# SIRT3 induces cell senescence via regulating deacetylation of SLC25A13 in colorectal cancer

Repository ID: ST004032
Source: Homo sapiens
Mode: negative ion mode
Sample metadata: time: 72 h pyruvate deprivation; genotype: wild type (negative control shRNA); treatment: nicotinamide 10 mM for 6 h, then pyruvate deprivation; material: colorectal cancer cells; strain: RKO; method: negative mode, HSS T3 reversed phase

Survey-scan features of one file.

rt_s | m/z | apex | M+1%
848 | 84.007 | 8.8e5 | -
848 | 141.029 | 6.5e5 | -
848 | 96.007 | 4.3e5 | -
849 | 102.018 | 6.7e5 | -
849 | 129.029 | 2.6e5 | -
849 | 169.024 | 1.9e5 | -
850 | 113.034 | 5.3e5 | -
850 | 139.013 | 2.2e5 | -
851 | 103.918 | 1.5e6 | -
852 | 498.782 | 2.0e5 | -
853 | 96.968 | 1.5e6 | -
855 | 103.002 | 2.6e5 | -
855 | 118.013 | 1.8e5 | -
856 | 112.002 | 2.3e5 | -
860 | 96.968 | 1.6e6 | -
861 | 122.023 | 1.0e6 | -
862 | 130.013 | 2.6e5 | -
863 | 101.023 | 2.0e6 | -
869 | 101.023 | 1.9e6 | -
869 | 117.017 | 1.9e6 | -
869 | 103.918 | 1.2e6 | -
869 | 122.023 | 1.1e6 | -
873 | 119.033 | 3.9e5 | -
874 | 96.968 | 1.5e6 | -
875 | 101.023 | 2.0e6 | -
876 | 122.023 | 1.1e6 | -
885 | 129.054 | 5.5e5 | -
887 | 131.033 | 8.0e5 | -
890 | 101.023 | 1.9e6 | -
890 | 122.023 | 1.2e6 | -
894 | 116.927 | 2.0e6 | -
894 | 101.023 | 2.0e6 | -
895 | 122.023 | 1.1e6 | -
